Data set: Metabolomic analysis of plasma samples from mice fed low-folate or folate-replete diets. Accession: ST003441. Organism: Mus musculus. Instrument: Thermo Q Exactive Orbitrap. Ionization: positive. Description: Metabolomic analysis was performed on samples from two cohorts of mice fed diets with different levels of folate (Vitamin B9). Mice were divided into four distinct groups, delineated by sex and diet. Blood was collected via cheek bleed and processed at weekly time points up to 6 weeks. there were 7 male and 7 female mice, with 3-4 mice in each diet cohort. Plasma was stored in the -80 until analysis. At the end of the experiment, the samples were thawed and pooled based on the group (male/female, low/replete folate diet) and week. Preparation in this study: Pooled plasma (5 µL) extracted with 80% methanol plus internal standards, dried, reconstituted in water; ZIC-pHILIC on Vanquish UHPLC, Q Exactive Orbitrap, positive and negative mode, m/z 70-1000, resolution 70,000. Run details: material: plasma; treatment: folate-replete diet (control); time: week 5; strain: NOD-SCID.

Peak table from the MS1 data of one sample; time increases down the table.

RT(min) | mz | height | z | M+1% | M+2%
8.18 | 873.827 | 5.4e5 | - | - | -
8.18 | 112.076 | 3.6e5 | - | - | -
8.18 | 826.214 | 2.5e5 | - | - | -
8.18 | 134.081 | 2.2e5 | - | - | -
8.18 | 396.916 | 1.9e5 | - | - | -
8.20 | 646.907 | 3.5e5 | - | - | -
8.20 | 706.752 | 2.2e5 | - | - | -
8.20 | 365.174 | 1.4e5 | - | - | -
8.22 | 781.758 | 2.7e5 | - | - | -
8.22 | 674.900 | 2.3e5 | - | - | -
8.24 | 173.092 | 5.9e5 | - | - | -
8.24 | 708.325 | 4.1e5 | - | - | -
8.24 | 676.401 | 3.7e5 | - | - | -
8.24 | 708.134 | 3.1e5 | - | - | -
8.24 | 172.067 | 2.4e5 | - | - | -
8.24 | 74.024 | 2.0e5 | - | - | -
8.24 | 826.325 | 1.9e5 | - | - | -
8.24 | 204.009 | 1.9e5 | - | - | -
8.24 | 212.112 | 1.3e5 | - | - | -
8.24 | 199.181 | 1.2e5 | - | - | -
8.26 | 708.183 | 2.8e5 | - | - | -
8.26 | 210.017 | 1.9e5 | - | - | -
8.26 | 246.181 | 1.9e5 | - | - | -
8.26 | 676.356 | 1.6e5 | - | - | -
8.28 | 213.000 | 3.4e5 | - | - | -
8.28 | 782.725 | 2.8e5 | - | - | -
8.28 | 646.776 | 2.7e5 | - | - | -
8.28 | 803.289 | 2.6e5 | - | - | -
8.28 | 794.300 | 1.9e5 | - | - | -
8.28 | 140.118 | 1.2e5 | - | - | -
8.30 | 743.691 | 4.3e5 | - | - | -
8.30 | 743.541 | 3.9e5 | - | - | -
8.30 | 988.812 | 2.8e5 | - | - | -
8.30 | 706.848 | 2.8e5 | - | - | -
8.30 | 794.117 | 2.8e5 | - | - | -
8.30 | 252.049 | 2.3e5 | - | - | -
8.30 | 782.936 | 2.2e5 | - | - | -
8.30 | 157.170 | 1.8e5 | - | - | -
8.30 | 853.371 | 1.7e5 | - | - | -
8.30 | 115.095 | 1.2e5 | - | - | -
8.30 | 832.584 | 9.9e4 | - | - | -
8.32 | 853.495 | 3.7e5 | - | - | -
8.32 | 269.111 | 2.2e5 | - | - | -
8.32 | 782.674 | 2.0e5 | - | - | -
8.34 | 676.173 | 4.4e5 | - | - | -
8.34 | 706.894 | 3.1e5 | - | - | -
8.34 | 520.275 | 2.7e5 | 2 | 61 | -
8.34 | 106.082 | 2.6e5 | - | - | -
8.34 | 988.589 | 1.9e5 | - | - | -
8.34 | 559.264 | 1.9e5 | - | - | -
8.36 | 708.467 | 6.0e5 | - | - | -
8.36 | 646.819 | 2.3e5 | - | - | -
8.36 | 303.118 | 2.3e5 | - | - | -
8.36 | 370.158 | 2.2e5 | - | - | -
8.38 | 803.408 | 3.4e5 | - | - | -
8.38 | 873.708 | 3.1e5 | - | - | -
8.38 | 803.467 | 2.8e5 | - | - | -
8.38 | 123.040 | 2.5e5 | - | - | -
8.38 | 106.115 | 1.9e5 | - | - | -
8.40 | 708.421 | 4.6e5 | - | - | -
8.40 | 743.841 | 2.4e5 | - | - | -
8.40 | 744.586 | 2.4e5 | - | - | -
8.40 | 758.830 | 2.3e5 | - | - | -
8.40 | 70.065 | 2.1e5 | - | - | -
8.40 | 168.077 | 1.9e5 | - | - | -
8.40 | 125.090 | 1.5e5 | - | - | -
8.42 | 184.064 | 7.0e5 | - | - | -
8.42 | 873.735 | 3.6e5 | - | - | -
8.42 | 247.058 | 3.1e5 | - | - | -
8.42 | 989.256 | 2.7e5 | - | - | -
8.42 | 853.620 | 2.6e5 | - | - | -
8.42 | 646.950 | 2.6e5 | - | - | -
8.42 | 872.707 | 2.0e5 | - | - | -
8.42 | 871.826 | 1.8e5 | - | - | -
8.42 | 710.694 | 1.6e5 | - | - | -
8.44 | 271.092 | 4.7e5 | - | - | -
8.44 | 139.050 | 4.2e5 | - | - | -
8.44 | 334.140 | 4.1e5 | - | - | -
8.44 | 107.083 | 1.9e5 | - | - | -
8.44 | 794.208 | 1.7e5 | - | - | -
8.44 | 135.107 | 1.7e5 | - | - | -
8.44 | 276.144 | 1.6e5 | - | - | -
8.44 | 181.009 | 1.5e5 | - | - | -
8.46 | 90.055 | 3.8e5 | - | - | -
8.46 | 988.588 | 3.4e5 | - | - | -
8.46 | 744.539 | 2.9e5 | - | - | -
8.46 | 346.161 | 2.5e5 | - | - | -
8.46 | 181.033 | 2.2e5 | - | - | -
8.48 | 203.015 | 5.8e5 | - | - | -
8.48 | 744.727 | 2.8e5 | - | - | -
8.48 | 744.680 | 2.0e5 | - | - | -
8.50 | 988.701 | 3.9e5 | 3 | 95 | -
8.50 | 989.145 | 2.9e5 | - | - | -
8.50 | 665.223 | 2.8e5 | - | - | -
8.50 | 262.129 | 2.4e5 | - | - | -
8.50 | 679.923 | 2.4e5 | - | - | -
8.50 | 782.621 | 2.3e5 | - | - | -
8.50 | 803.232 | 2.0e5 | - | - | -
8.50 | 706.989 | 1.9e5 | - | - | -
8.50 | 205.086 | 1.6e5 | - | - | -
